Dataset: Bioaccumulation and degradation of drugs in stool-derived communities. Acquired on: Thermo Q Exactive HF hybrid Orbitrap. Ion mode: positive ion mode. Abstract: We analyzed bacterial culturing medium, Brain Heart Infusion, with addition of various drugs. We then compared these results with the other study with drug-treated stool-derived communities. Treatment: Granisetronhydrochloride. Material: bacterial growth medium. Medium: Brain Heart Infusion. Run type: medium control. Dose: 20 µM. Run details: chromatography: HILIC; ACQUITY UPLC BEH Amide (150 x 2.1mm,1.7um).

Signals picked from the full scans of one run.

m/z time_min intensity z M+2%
279.0832 1.12 4.1e5 - -
110.5220 1.12 3.6e5 - -
234.0850 1.12 3.6e6 - -
198.0874 1.12 5.5e5 - -
212.0933 1.12 5.2e5 - -
209.1286 1.12 3.6e5 - -
105.0662 1.13 7.1e5 - -
158.0812 1.14 4.3e6 1 -
153.0659 1.14 2.1e6 1 -
176.0918 1.14 1.1e6 - -
193.0584 1.14 9.0e5 - -
116.1072 1.14 8.9e5 - -
250.0590 1.14 4.5e5 - -
227.1218 1.14 2.2e6 - -
248.1008 1.14 1.9e6 - -
233.1131 1.14 9.3e5 - -
181.0795 1.14 7.8e5 - -
213.1002 1.14 6.9e5 - -
404.1539 1.14 5.0e5 - -
72.0449 1.14 4.4e5 - -
235.0883 1.14 3.9e5 - -
445.1806 1.14 3.7e5 - -
423.1988 1.15 9.2e5 1 -
190.0975 1.15 4.5e5 - -
248.1132 1.16 7.3e5 - -
173.1074 1.16 3.9e5 - -
81.0174 1.16 2.9e6 - -
100.0396 1.16 1.7e6 - -
260.1058 1.16 1.4e6 1 18
129.0660 1.16 1.2e6 - -
213.0871 1.16 9.4e5 - -
182.1005 1.16 8.4e5 - -
494.1339 1.16 5.3e5 - -
264.0746 1.16 4.4e5 - -
456.1912 1.16 3.9e5 - -
267.0774 1.17 3.8e6 1 5
60.0450 1.17 2.7e6 - -
312.0278 1.17 1.1e6 - -
283.0514 1.17 1.1e6 - -
307.0488 1.17 1.1e6 - -
253.1180 1.17 9.2e5 - -
314.0901 1.17 8.7e5 1 -
477.1181 1.17 7.9e5 1 -
271.1764 1.17 7.3e5 - -
251.1755 1.17 6.9e5 - -
303.1483 1.17 4.8e5 - -
328.9154 1.17 3.7e5 - -
282.1197 1.18 4.5e6 1 -
298.1163 1.18 4.1e6 1 -
487.2305 1.18 6.3e5 - -
117.0660 1.18 4.0e5 - -
509.2122 1.18 3.8e5 - -
289.1546 1.18 3.5e5 - -
215.1178 1.19 2.0e6 1 -
61.2732 1.19 6.2e5 - -
61.2742 1.19 4.4e5 - -
227.0850 1.19 4.2e5 - -
210.1238 1.19 3.6e5 - -
293.1131 1.20 2.4e6 - -
156.1132 1.20 1.2e6 - -
111.0919 1.21 4.8e6 - -
263.1238 1.21 1.5e6 - -
214.1338 1.21 7.5e5 - -
206.0561 1.21 6.9e5 - -
281.1859 1.21 4.3e5 - -
278.1863 1.21 4.3e5 - -
95.0607 1.21 4.2e5 - -
439.2552 1.21 4.2e5 - -
376.0591 1.22 6.0e5 - -
231.0799 1.22 5.3e5 - -
86.0604 1.23 2.8e6 - -
250.1162 1.23 8.3e5 - -
311.0736 1.23 8.1e5 - -
177.1387 1.23 5.9e5 - -
182.0925 1.23 4.0e5 - -
139.1230 1.24 1.2e6 - -
211.1077 1.25 1.9e6 - -
231.1339 1.25 1.7e6 - -
127.0391 1.25 1.6e6 - -
321.1922 1.25 1.4e6 1 -
239.1390 1.25 8.9e5 - -
184.1160 1.25 7.0e5 - -
222.0873 1.25 6.6e5 - -
150.0584 1.25 6.2e5 - -
295.1111 1.25 5.9e5 - -
69.0328 1.25 4.9e5 - -
167.0896 1.25 4.1e5 - -
333.2023 1.25 3.9e5 - -
573.2432 1.25 3.8e5 - -
112.0953 1.25 3.5e5 - -
301.1295 1.25 4.6e6 1 -
120.0809 1.25 2.7e6 1 -
81.0174 1.25 2.5e6 - -
230.1024 1.25 1.8e6 - -
242.0222 1.25 4.4e5 - -
79.0188 1.25 3.7e5 - -
447.1987 1.25 3.6e5 - -
69.0340 1.25 3.5e5 - -
235.1077 1.25 3.5e5 - -
156.0656 1.26 3.9e5 - -
169.0583 1.27 2.0e6 - -
146.0812 1.27 4.5e5 - -
263.1059 1.27 4.2e5 - -
202.1067 1.27 4.0e5 - -
446.1957 1.28 1.1e6 - -
102.0553 1.28 4.2e5 - -
228.0850 1.28 4.1e5 - -
81.0175 1.29 1.9e6 - -
132.0656 1.29 1.0e6 - -
160.0969 1.29 3.7e5 - -
224.0916 1.29 6.3e5 - -
216.9058 1.29 3.6e5 - -
74.0968 1.30 3.7e6 - -
344.0543 1.30 3.9e5 - -
316.1868 1.31 1.5e6 - -
227.0113 1.31 6.0e5 - -
286.1760 1.31 4.9e5 - -
323.1114 1.31 4.7e5 - -
159.0765 1.31 4.0e5 - -
189.1022 1.31 3.5e5 - -
342.2025 1.31 4.5e6 1 -
313.3081 1.31 2.3e6 1 -
241.1545 1.31 2.2e6 1 -
195.1128 1.31 1.3e6 - -
144.0656 1.31 7.0e5 - -
275.1600 1.31 6.5e5 - -
168.0477 1.31 6.0e5 - -
338.1687 1.31 5.7e5 - -
218.9039 1.31 5.0e5 - -
140.0529 1.31 4.9e5 - -
133.0761 1.31 3.7e5 - -
78.5504 1.32 2.0e6 - -
181.1335 1.32 1.8e6 - -
223.1441 1.32 1.6e6 1 -
159.0917 1.32 6.7e5 - -
364.1845 1.32 4.9e5 - -
123.0942 1.32 4.3e5 - -
108.0810 1.32 3.6e5 - -
292.1179 1.33 4.0e5 - -
170.1539 1.34 4.4e5 - -
412.1528 1.34 3.5e5 - -
201.1234 1.35 1.6e6 - -
313.1564 1.35 6.7e5 - -
78.3019 1.35 5.6e5 - -
288.1959 1.35 4.4e5 - -
86.0968 1.36 4.5e6 - -
161.0921 1.36 3.1e6 - -
190.1074 1.36 1.5e6 - -
125.1074 1.36 8.8e5 - -
251.1027 1.36 8.3e5 - -
168.1213 1.36 7.3e5 - -
261.1448 1.36 3.9e5 - -
201.1023 1.36 2.0e6 - -
249.0846 1.36 9.4e5 - -
397.2442 1.36 8.4e5 - -
172.0968 1.36 7.5e5 - -
115.0868 1.36 6.9e5 - -
253.1913 1.36 4.8e5 - -
338.3419 1.36 4.0e5 - -
136.0951 1.37 7.4e5 - -
223.1075 1.37 3.6e5 - -
252.1092 1.38 4.7e6 1 -
72.0813 1.38 2.3e6 - -
322.0479 1.38 1.6e6 - -
197.0920 1.38 1.1e6 - -
180.0880 1.38 4.9e5 - -
263.1505 1.38 4.6e5 - -
218.1540 1.38 4.1e5 - -
125.0711 1.38 3.5e6 - -
268.1447 1.38 4.3e5 - -
453.2706 1.38 3.9e5 - -
159.0846 1.39 1.6e6 - -
215.1024 1.39 1.5e6 - -
246.1124 1.39 1.2e6 - -
313.2419 1.39 1.0e6 - -
492.1175 1.39 9.8e5 1 -
507.1175 1.39 7.6e5 - -
257.1134 1.39 6.5e5 - -
314.1713 1.39 4.3e5 - -
143.0815 1.39 4.2e5 - -
435.2214 1.40 1.4e6 - -
136.0618 1.40 9.4e5 - -
169.1335 1.40 8.9e5 - -
184.0968 1.40 6.8e5 - -
254.1026 1.40 4.8e5 - -
311.0744 1.40 4.1e5 - -
212.0934 1.40 4.1e5 - -
316.1286 1.40 1.9e6 1 -
214.1078 1.40 5.6e5 - -
79.0229 1.41 4.0e5 - -
142.0975 1.42 6.9e5 - -
314.3052 1.42 6.0e5 - -
84.0448 1.42 5.0e5 - -
539.2974 1.42 1.5e6 - -
525.3017 1.42 1.2e6 - -
526.2847 1.42 1.1e6 - -
107.0705 1.42 8.5e5 - -
250.0589 1.42 6.4e5 - -
390.2027 1.42 6.0e5 - -
430.2655 1.42 6.0e5 - -
627.4031 1.42 5.8e5 - -
445.1805 1.42 4.6e5 - -
311.6552 1.43 1.4e6 - -
314.7603 1.43 1.3e6 - -
299.0330 1.43 4.9e5 - -
414.2424 1.43 3.7e5 - -
312.6500 1.43 3.6e5 - -
195.0765 1.44 4.0e6 1 -
193.1336 1.44 1.0e6 - -
81.0452 1.44 3.7e5 - -
524.2982 1.45 4.7e6 - -
128.0820 1.45 2.8e6 - -
78.5505 1.45 2.5e6 - -
138.1278 1.45 2.2e6 - -
159.0563 1.45 2.0e6 - -
78.5518 1.45 1.7e6 - -
312.0273 1.45 1.5e6 - -
413.2392 1.45 1.5e6 - -
314.2222 1.45 1.2e6 - -
335.1840 1.45 7.2e5 - -
213.1002 1.45 6.1e5 - -
311.6452 1.45 5.0e5 - -
248.1029 1.46 1.3e6 - -
225.1598 1.46 1.2e6 - -
354.2285 1.46 1.1e6 1 -
353.0544 1.46 4.6e5 - -
218.1024 1.46 3.4e6 - -
127.0615 1.46 9.4e5 - -
240.0842 1.46 6.0e5 - -
312.1341 1.47 2.2e6 - -
200.0917 1.47 1.4e6 - -
110.0351 1.47 9.8e5 - -
395.1595 1.47 4.8e5 - -
177.1023 1.47 4.2e5 - -
454.2302 1.47 3.6e5 - -
557.2905 1.48 1.6e6 - -
267.0775 1.48 1.3e6 - -
496.2589 1.48 1.1e6 - -
222.0197 1.48 8.6e5 - -
222.0872 1.48 6.0e5 - -
313.2537 1.48 5.8e5 - -
128.0456 1.48 3.9e5 - -
206.0458 1.49 1.7e6 - -
287.1756 1.50 4.4e5 - -
537.5356 1.50 4.3e5 - -
181.0608 1.50 1.2e6 - -
127.0391 1.50 1.0e6 - -
259.1443 1.50 8.7e5 - -
150.0914 1.50 8.6e5 - -
232.1189 1.50 4.0e5 - -
144.0656 1.50 3.9e5 - -
538.3141 1.50 3.5e5 - -
555.3290 1.51 1.9e6 1 -
178.0975 1.51 1.4e6 - -
142.1227 1.51 1.3e6 - -
558.2925 1.51 8.0e5 1 -
307.1495 1.51 6.5e5 - -
230.1400 1.51 5.7e5 - -
149.0234 1.51 3.9e5 - -
181.0972 1.52 1.4e6 - -
426.1903 1.52 8.7e5 - -
202.1801 1.52 4.6e5 - -
271.1766 1.52 3.5e5 - -
154.0863 1.53 3.1e6 1 -
118.1228 1.53 1.7e6 1 -
229.1220 1.53 9.8e5 - -
239.1754 1.53 8.0e5 - -
572.3073 1.53 5.8e5 1 -
313.1062 1.53 5.0e5 - -
268.1489 1.53 4.3e5 - -
151.1230 1.53 4.0e5 - -
104.1073 1.53 4.2e6 1 -
130.0864 1.53 3.8e6 1 -
60.0449 1.53 3.1e6 - -
290.1532 1.53 2.1e6 1 -
218.0846 1.53 1.0e6 - -
125.0904 1.53 8.2e5 - -
207.1241 1.53 6.5e5 - -
287.1636 1.53 5.7e5 - -
134.0965 1.53 5.0e5 - -
224.9958 1.53 3.9e5 - -
191.0485 1.54 3.1e6 - -
433.1750 1.54 3.9e5 - -
71.0860 1.55 4.7e5 - -
230.0482 1.55 1.4e6 - -
332.2000 1.55 9.3e5 1 -
145.0761 1.56 1.8e6 - -
305.1527 1.56 5.7e5 - -
94.0655 1.57 4.1e6 - -
267.1451 1.57 2.7e6 - -
118.0653 1.57 2.1e6 - -
154.0975 1.57 1.6e6 1 -
110.0796 1.57 1.3e6 - -
225.1234 1.57 1.0e6 - -
366.1848 1.57 9.3e5 1 -
273.1235 1.57 4.9e5 - -
338.3421 1.57 4.0e5 - -
194.0813 1.57 3.7e5 - -
256.1179 1.57 3.5e5 - -
121.0762 1.57 1.9e6 1 -
98.0968 1.57 1.3e6 - -
144.1020 1.57 9.3e5 - -
130.1228 1.57 9.1e5 - -
319.1184 1.58 3.6e6 1 -
101.1077 1.58 1.1e6 - -
138.0914 1.58 8.3e5 - -
380.1501 1.59 1.3e6 1 -
250.1286 1.59 4.3e5 - -
94.0655 1.59 4.5e6 1 -
237.1598 1.59 1.5e6 1 -
195.1493 1.59 1.5e6 1 -
417.0957 1.59 8.4e5 - -
228.1343 1.59 6.5e5 - -
361.1730 1.59 5.2e5 - -
215.9956 1.59 5.2e5 - -
645.3219 1.59 4.1e5 - -
310.1764 1.59 3.6e5 - -
141.1023 1.60 2.5e6 1 -
211.1078 1.60 2.0e6 - -
136.0553 1.60 2.0e6 - -
212.1282 1.60 1.3e6 - -
373.2450 1.60 7.9e5 - -
623.3404 1.60 7.7e5 - -
185.0921 1.60 5.7e5 - -
248.1128 1.60 5.6e5 - -
192.1495 1.60 3.8e5 - -
423.1320 1.60 3.7e5 - -
148.0969 1.61 3.0e6 - -
136.0672 1.61 2.3e6 - -
463.2414 1.61 2.1e6 1 -
136.0323 1.61 2.0e6 - -
209.1285 1.61 1.1e6 - -
257.1284 1.61 1.0e6 - -
439.2553 1.61 5.7e5 - -
204.0867 1.61 5.6e5 - -
116.1072 1.61 5.5e5 - -
273.1598 1.61 5.2e5 - -
345.2134 1.61 4.7e5 - -
135.6180 1.61 4.2e5 - -
592.2955 1.61 3.7e5 - -
331.2243 1.61 3.7e5 - -
570.3136 1.62 1.3e6 1 -
232.1446 1.62 8.7e5 - -
374.1746 1.62 7.2e5 - -
376.1868 1.62 6.6e5 - -
384.0855 1.62 5.3e5 - -
236.1644 1.62 3.6e5 - -
140.0819 1.62 2.0e6 1 -
539.1801 1.62 7.2e5 - -
287.0698 1.62 5.3e5 - -
316.1499 1.62 5.0e5 - -
197.1285 1.63 1.4e6 1 -
119.0354 1.63 9.9e5 - -
343.0589 1.63 8.3e5 - -
271.1658 1.63 8.1e5 - -
288.1919 1.63 6.9e5 - -
60.7838 1.63 4.7e5 - -
244.1311 1.63 3.8e5 - -
195.1130 1.64 2.2e6 1 -
165.1024 1.64 1.6e6 - -
338.0798 1.64 1.5e6 - -
315.1453 1.64 1.3e6 - -
428.2144 1.64 1.3e6 1 -
227.1502 1.64 1.1e6 - -
277.0133 1.64 1.0e6 - -
284.1606 1.64 9.9e5 - -
364.2232 1.64 8.7e5 - -
155.1179 1.64 8.6e5 - -
360.2131 1.64 7.4e5 - -
235.9868 1.64 7.3e5 - -
60.7829 1.64 6.9e5 - -
536.3082 1.64 5.4e5 - -
538.3240 1.64 5.2e5 - -
374.2289 1.64 4.9e5 - -
315.1705 1.64 4.2e5 - -
139.9634 1.64 3.5e5 - -
383.1675 1.64 3.5e5 - -
222.1126 1.64 4.6e6 1 -
507.2430 1.64 1.4e6 1 -
171.1129 1.64 8.3e5 - -
275.1602 1.64 7.6e5 - -
115.0869 1.64 7.2e5 - -
457.2657 1.64 5.7e5 - -
265.1174 1.64 5.6e5 - -
136.5076 1.64 5.4e5 - -
176.1071 1.64 4.3e5 - -
135.6184 1.64 4.2e5 - -
117.0661 1.64 4.1e5 - -
244.1183 1.64 4.0e5 - -
98.0716 1.64 3.5e5 - -
354.1345 1.65 3.2e6 1 -
340.1693 1.65 8.4e5 - -
158.0926 1.65 7.1e5 - -
352.1734 1.65 4.7e5 - -
125.0711 1.66 3.6e6 - -
84.0812 1.66 3.3e6 - -
118.0653 1.66 2.8e6 - -
195.1686 1.66 9.5e5 - -
103.0546 1.66 5.1e5 - -
253.1548 1.66 4.9e5 - -
